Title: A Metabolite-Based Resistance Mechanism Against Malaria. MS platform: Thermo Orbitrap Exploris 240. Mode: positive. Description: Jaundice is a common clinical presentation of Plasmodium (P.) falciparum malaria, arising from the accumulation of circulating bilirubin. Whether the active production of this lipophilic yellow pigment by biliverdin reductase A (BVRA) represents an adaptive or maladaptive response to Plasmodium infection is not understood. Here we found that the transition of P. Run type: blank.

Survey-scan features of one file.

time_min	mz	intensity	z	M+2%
5.28	179.0924	1.7e4	-	-
5.28	332.3189	1.4e4	-	-
5.28	285.9082	1.1e4	-	-
5.33	393.3384	3.1e4	-	-
5.33	123.9405	1.2e4	-	-
5.33	143.1176	1.1e4	-	-
5.33	186.1485	1.1e4	-	-
5.33	243.1825	1.0e4	-	-
5.38	131.0812	9.1e4	-	-
5.38	81.0445	5.9e4	-	-
5.38	109.0758	1.4e4	-	-
5.38	187.9840	1.0e4	-	-
5.39	498.3993	1.0e4	-	-
5.42	327.2007	1.1e4	-	-
5.42	196.1328	1.1e4	-	-
5.44	332.3181	1.6e4	-	-
5.44	194.8545	1.2e4	-	-
5.47	144.1016	4.0e4	-	-
5.47	96.9215	1.5e4	-	-
5.48	345.1330	1.1e4	-	-
5.50	243.2791	2.3e4	-	-
5.52	410.3468	9.9e3	-	-
5.52	183.0778	9.7e3	-	-
5.55	278.9996	1.3e4	-	-
5.55	315.1563	1.3e4	-	-
5.55	199.0565	1.2e4	-	-
5.55	222.1121	1.1e4	-	-
5.55	74.0865	1.0e4	-	-
5.56	388.3164	5.1e4	-	-
5.56	282.0703	2.2e4	-	-
5.56	273.0395	1.2e4	-	-
5.56	352.2323	1.1e4	-	-
5.56	709.4965	1.1e4	-	-
5.58	139.9144	1.9e4	-	-
5.58	91.1066	1.7e4	-	-
5.58	141.1230	1.3e4	-	-
5.58	116.0816	1.2e4	-	-
5.58	181.1696	1.1e4	-	-
5.59	272.2329	2.7e4	-	-
5.59	333.1499	1.0e4	-	-
5.59	403.2908	1.0e4	-	-
5.59	310.9952	9.5e3	-	-
5.61	368.2192	2.8e4	-	-
5.61	138.1218	2.4e4	-	-
5.61	279.9975	1.7e4	-	-
5.61	272.0416	1.2e4	-	-
5.61	253.1278	1.1e4	-	-
5.61	284.0658	9.6e3	-	-
5.62	332.3183	1.4e4	-	-
5.64	120.1017	2.5e4	-	-
5.64	722.5080	1.5e4	-	-
5.64	291.0836	1.3e4	-	-
5.64	402.2327	1.3e4	-	-
5.65	112.8955	2.5e4	-	-
5.65	332.3189	1.4e4	-	-
5.65	234.2212	1.1e4	-	-
5.69	161.1282	1.2e4	-	-
5.69	245.1856	1.0e4	-	-
5.72	270.8549	1.1e4	-	-
5.72	122.9243	9.9e3	-	-
5.79	271.8528	1.1e4	-	-
5.84	166.0860	3.5e4	-	-
5.84	260.1260	1.1e4	-	-
5.84	60.0636	1.0e4	-	-
5.84	385.2985	9.7e3	-	-
5.86	189.0520	2.2e4	-	-
5.86	332.3179	1.3e4	-	-
5.86	299.1824	1.0e4	-	-
5.87	76.0755	3.1e4	-	-
5.87	79.9895	2.8e4	-	-
5.89	169.0969	1.1e4	-	-
5.90	165.1312	1.3e4	-	-
5.90	112.0503	1.0e4	-	-
5.92	332.3431	1.3e4	-	-
5.93	177.9514	2.2e4	-	-
5.93	377.8460	1.3e4	-	-
5.93	176.9537	1.1e4	-	-
5.98	288.1572	1.2e4	-	-
6.01	314.8539	9.7e3	-	-
6.03	152.0704	3.0e4	-	-
6.04	324.8827	2.5e4	-	-
6.06	217.9784	9.7e3	-	-
6.07	447.3423	1.1e4	-	-
6.12	332.3181	1.4e4	-	-
6.13	252.1883	1.1e4	-	-
6.15	104.0816	1.2e4	-	-
6.17	332.3203	1.1e4	-	-
6.18	253.0181	2.0e4	-	-
6.18	310.2302	1.0e4	-	-
6.20	218.9779	1.9e4	-	-
6.20	389.3116	1.0e4	-	-
6.20	345.1334	1.0e4	-	-
6.20	157.0713	1.0e4	-	-
6.20	255.0136	9.9e3	-	-
6.21	60.0555	4.8e4	-	-
6.21	248.9660	1.8e4	-	-
6.21	288.2892	1.5e4	-	-
6.21	402.9442	1.4e4	-	-
6.21	279.9789	1.2e4	-	-
6.21	270.9480	9.6e3	-	-
6.23	138.0484	8.6e4	-	-
6.23	254.0159	4.4e4	-	-
6.23	109.0631	4.1e4	-	-
6.23	401.9464	1.5e4	-	-
6.23	247.9682	1.3e4	-	-
6.23	286.9218	1.0e4	-	-
6.24	158.0677	6.7e4	-	-
6.24	155.0686	5.9e4	-	-
6.24	155.0749	2.4e4	-	-
6.24	296.9506	2.4e4	-	-
6.24	259.9924	2.2e4	-	-
6.24	708.4933	1.7e4	-	-
6.24	367.0562	1.6e4	-	-
6.24	280.9767	1.6e4	-	-
6.24	254.9888	1.2e4	-	-
6.24	216.0096	1.1e4	-	-
6.24	408.3315	9.8e3	-	-
6.26	257.9970	4.6e4	-	-
6.26	258.9948	2.6e4	-	-
6.26	295.9527	1.5e4	-	-
6.26	389.3199	1.4e4	-	-
6.26	368.0541	1.2e4	-	-
6.26	312.2376	1.1e4	-	-
6.26	316.3205	1.1e4	-	-
6.27	151.1156	1.2e4	-	-
6.27	332.3201	1.0e4	-	-
6.29	226.1217	1.1e4	-	-
6.34	74.0978	1.0e4	-	-
6.35	307.8893	3.0e4	-	-
6.35	325.8809	1.3e4	-	-
6.37	146.1174	2.0e4	-	-
6.37	335.9089	2.0e4	-	-
6.38	138.0548	1.0e4	-	-
6.38	223.2165	9.7e3	-	-
6.38	297.8606	9.4e3	-	-
6.40	293.8847	1.4e4	-	-
6.40	433.2830	1.1e4	-	-
6.41	177.1133	9.5e3	-	-
6.43	285.9082	3.1e4	-	-
6.45	334.9114	6.0e4	-	-
6.45	292.8871	1.9e4	-	-
6.46	333.9136	4.9e4	-	-
6.48	323.8848	2.2e4	-	-
6.48	195.9931	1.0e4	-	-
6.51	176.1122	1.4e4	-	-
6.51	141.1133	9.5e3	-	-
6.55	114.1275	9.7e3	-	-
6.57	146.0921	1.1e4	-	-
6.57	177.1132	1.0e4	-	-
6.57	365.3450	9.7e3	-	-
6.58	393.3384	7.7e4	-	-
6.60	332.3196	1.3e4	-	-
6.62	183.1125	1.2e4	-	-
6.62	541.4496	9.8e3	-	-
6.62	376.8482	9.4e3	-	-
6.63	227.0096	4.1e4	-	-
6.63	332.9158	1.8e4	-	-
6.65	62.0599	9.9e3	-	-
6.66	196.1328	9.8e3	-	-
6.68	284.9104	1.9e4	-	-
6.69	303.8832	1.1e4	-	-
6.69	280.2631	1.0e4	-	-
6.71	228.0072	2.7e4	-	-
6.71	182.0220	1.1e4	-	-
6.72	394.3417	2.4e4	-	-
6.72	306.8913	2.2e4	-	-
6.72	158.9610	1.0e4	-	-
6.74	470.8108	1.4e4	-	-
6.74	112.0503	1.1e4	-	-
6.75	332.3433	1.3e4	-	-
6.78	197.1281	9.9e3	-	-
6.80	236.9383	1.1e4	-	-
6.80	314.2168	1.0e4	-	-
6.83	202.0529	3.4e4	-	-
6.83	709.5135	2.0e4	-	-
6.83	448.3625	1.0e4	-	-
6.83	256.0256	9.8e3	-	-
6.85	263.9816	1.2e4	-	-
6.85	173.1645	1.1e4	-	-
6.85	368.2191	9.5e3	-	-
6.86	168.0686	5.1e4	-	-
6.86	707.4898	4.4e4	-	-
6.86	494.8108	3.6e4	-	-
6.86	212.1060	2.7e4	-	-
6.86	266.0544	2.6e4	-	-
6.86	225.0279	1.9e4	-	-
6.86	247.0098	1.7e4	-	-
6.86	352.2323	1.3e4	-	-
6.86	369.9749	1.2e4	-	-
6.86	346.2218	1.1e4	-	-
6.86	354.2481	1.1e4	-	-
6.86	325.2480	9.9e3	-	-
6.86	268.0498	9.9e3	-	-
6.88	122.0994	5.3e4	-	-
6.88	708.5104	3.8e4	-	-
6.88	721.5054	2.1e4	-	-
6.88	248.0076	1.6e4	-	-
6.88	343.3312	1.2e4	-	-
6.88	304.1750	1.1e4	-	-
6.88	368.9771	1.1e4	-	-
6.89	374.3007	1.1e5	1	-
6.89	124.0998	1.3e4	-	-
6.89	273.2532	1.2e4	-	-
6.89	289.0341	1.1e4	-	-
6.91	226.0118	6.2e4	-	-
6.91	210.1122	2.8e4	-	-
6.91	389.3197	1.4e4	-	-
6.91	217.1907	1.4e4	-	-
6.92	117.1020	3.3e4	-	-
6.92	416.3728	1.3e4	-	-
6.92	318.2268	1.2e4	-	-
6.92	327.2008	9.5e3	-	-
6.94	245.1855	1.1e4	-	-
6.94	365.1565	9.5e3	-	-
6.95	185.9885	4.7e4	-	-
6.95	114.1275	1.2e4	-	-
6.95	202.9984	1.0e4	-	-
6.97	139.0495	1.6e4	-	-
7.00	502.3471	1.2e4	-	-
7.00	290.1956	1.0e4	-	-
7.00	177.1131	9.9e3	-	-
7.00	98.0598	9.6e3	-	-
7.00	477.3089	9.4e3	-	-
7.02	119.0894	2.5e4	-	-
7.02	524.3603	9.9e3	-	-
7.02	200.1641	9.3e3	-	-
7.02	129.1384	9.3e3	-	-
7.03	71.0602	9.5e3	-	-
7.05	139.0498	1.9e4	-	-
7.06	121.0843	2.7e4	-	-
7.06	314.2684	9.3e3	-	-
7.08	342.2116	9.9e3	-	-
7.08	144.0653	9.4e3	-	-
7.09	264.0387	1.3e4	-	-
7.09	332.3202	1.2e4	-	-
7.09	276.9896	1.0e4	-	-
7.09	181.0249	9.8e3	-	-
7.11	116.0704	7.0e4	-	-
7.11	265.0366	2.5e4	-	-
7.11	224.0100	2.4e4	-	-
7.11	165.0510	2.3e4	-	-
7.11	331.1177	2.2e4	-	-
7.11	122.0841	1.9e4	-	-
7.11	224.1278	1.3e4	-	-
7.11	275.1097	1.0e4	-	-
7.11	254.0099	9.9e3	-	-
7.12	223.0122	2.5e4	-	-
7.12	244.9941	2.1e4	-	-
7.12	245.9920	1.8e4	-	-
7.12	255.0077	1.8e4	-	-
7.12	266.0094	1.0e4	-	-
7.14	342.3108	1.7e4	-	-
7.14	287.0184	1.3e4	-	-
7.14	181.1696	1.2e4	-	-
7.14	288.1800	1.1e4	-	-
7.14	309.9134	1.0e4	-	-
7.14	297.2895	1.0e4	-	-
7.14	253.1278	1.0e4	-	-
7.14	365.3449	9.3e3	-	-
7.15	382.2793	1.1e4	-	-
7.17	121.0895	5.3e4	-	-
7.18	153.1384	1.2e4	-	-
7.20	272.2329	2.8e4	-	-
7.20	332.3175	1.4e4	-	-
7.20	178.0352	1.1e4	-	-
7.22	281.1954	9.9e3	-	-
7.23	350.8456	1.4e4	-	-
7.23	388.8327	1.1e4	-	-
7.23	276.1953	9.4e3	-	-
7.25	223.1537	1.3e4	-	-
7.26	332.3432	1.4e4	-	-
7.26	184.9873	1.4e4	-	-
7.28	307.8917	2.0e4	-	-
7.28	218.1076	1.3e4	-	-
7.28	312.8393	1.1e4	-	-
7.28	225.1593	9.6e3	-	-
7.29	306.8940	2.0e4	-	-
7.31	387.8351	1.5e4	-	-
7.32	297.2895	9.7e3	-	-
7.34	362.8698	9.8e3	-	-
7.35	254.2668	1.0e4	-	-
7.37	101.1152	9.4e3	-	-
7.39	480.3341	9.9e3	-	-
7.40	243.9415	1.1e4	-	-
7.40	356.2637	1.0e4	-	-
7.42	341.2429	1.2e4	-	-
7.43	71.0602	9.9e3	-	-
7.45	511.8374	1.1e4	-	-
7.46	240.9024	1.3e4	-	-
7.46	229.1542	1.1e4	-	-
7.46	198.1485	1.1e4	-	-
7.46	196.1328	9.9e3	-	-
7.48	162.1122	9.4e4	-	-
7.48	184.1441	9.3e3	-	-
7.48	354.2479	9.3e3	-	-
7.49	392.3728	1.4e4	-	-
7.49	60.0555	1.2e4	-	-
7.49	448.3625	1.1e4	-	-
7.51	142.0955	3.2e4	-	-
7.51	291.0239	1.8e4	-	-
7.51	354.0322	1.5e4	-	-
7.51	380.9929	1.3e4	-	-
7.51	129.0642	1.3e4	-	-
7.51	370.9641	1.1e4	-	-
7.51	408.3313	9.3e3	-	-
7.52	232.0648	7.2e4	-	-
7.52	187.0976	6.2e4	-	-
7.52	313.0057	2.6e4	-	-
7.52	290.0262	2.4e4	-	-
7.52	300.0521	1.4e4	-	-
7.52	302.9769	1.4e4	-	-
7.52	153.0639	1.2e4	-	-
7.52	331.0524	1.2e4	-	-
7.52	292.0213	9.6e3	-	-
7.52	142.1224	9.5e3	-	-
7.54	248.0387	2.9e4	-	-
7.54	312.0079	2.7e4	-	-
7.54	322.2581	1.9e4	-	-
7.54	379.9952	1.5e4	-	-
7.54	132.0653	9.7e3	-	-
7.55	262.1338	9.3e3	-	-
7.57	240.1802	6.6e4	1	-
7.57	378.3571	1.6e4	-	-
7.57	343.3312	9.3e3	-	-
7.59	222.1121	1.7e4	-	-
7.59	221.1137	1.3e4	-	-
7.63	141.1132	1.0e4	-	-
7.63	171.1125	9.9e3	-	-
7.63	396.3312	9.3e3	-	-
7.65	73.0759	2.9e4	-	-
7.65	157.1696	1.3e4	-	-
7.65	107.9666	1.2e4	-	-
7.65	436.3989	1.1e4	-	-
7.65	227.1750	9.7e3	-	-
7.66	185.1281	9.7e3	-	-
7.68	306.8944	2.4e4	-	-
7.68	158.9636	1.8e4	-	-
7.68	308.8896	1.3e4	-	-
7.68	308.2790	1.0e4	-	-
7.69	284.2063	6.5e4	1	-
7.69	226.9511	3.3e4	-	-
7.69	332.3202	1.4e4	-	-
7.71	296.8656	1.8e4	-	-
7.71	234.8933	1.0e4	-	-
7.72	375.8792	1.4e4	-	-
7.72	370.2792	1.0e4	-	-
7.74	131.1176	9.3e4	-	-
7.74	232.8962	2.0e4	-	-
7.74	391.8532	1.4e4	-	-
7.74	84.0635	1.1e4	-	-
7.77	233.0782	7.6e4	-	-
7.77	79.9895	3.8e4	-	-
7.77	189.0520	3.8e4	-	-
7.77	322.8681	2.5e4	-	-
7.77	210.0887	2.1e4	-	-
7.77	258.8989	2.1e4	-	-
7.77	266.1512	2.1e4	-	-
7.77	313.8371	2.1e4	-	-
7.77	339.8398	2.1e4	-	-
7.77	254.8808	2.0e4	-	-
7.77	146.1649	1.8e4	-	-
7.77	357.2394	1.6e4	-	-
7.77	271.8527	1.4e4	-	-
7.77	160.1805	1.4e4	-	-
7.77	407.8271	1.1e4	-	-
7.77	270.8548	1.1e4	-	-
7.77	199.9876	1.0e4	-	-
7.79	277.1043	9.1e4	1	-
7.79	368.2191	6.4e4	1	-
7.79	305.1477	4.8e4	-	-
7.79	242.9250	4.4e4	-	-
7.79	323.8659	3.9e4	-	-
7.79	321.1304	2.5e4	-	-
7.79	112.8955	2.1e4	-	-
7.79	122.9243	2.0e4	-	-
7.79	312.8393	1.5e4	-	-
7.79	315.1563	1.4e4	-	-
7.79	203.2226	1.4e4	-	-
7.79	352.2453	1.3e4	-	-
7.79	409.2708	1.2e4	-	-
7.79	338.8419	1.2e4	-	-
7.79	329.8109	1.1e4	-	-
7.79	248.8701	1.1e4	-	-
7.82	173.1362	1.0e4	-	-
7.82	381.8245	1.0e4	-	-
7.85	388.8329	1.1e4	-	-
7.85	270.1907	1.0e4	-	-
7.85	173.1169	9.6e3	-	-
7.85	218.1495	9.6e3	-	-
7.86	306.8936	2.2e4	-	-
7.86	202.9984	1.2e4	-	-
7.86	296.2426	1.0e4	-	-
7.86	112.0503	9.8e3	-	-
7.88	307.8921	3.7e4	-	-
7.88	127.1228	1.3e4	-	-
7.88	365.8504	9.4e3	-	-
7.88	308.8896	9.3e3	-	-
7.89	497.4234	1.2e4	-	-
7.91	177.1132	9.7e3	-	-
7.91	215.0885	9.3e3	-	-
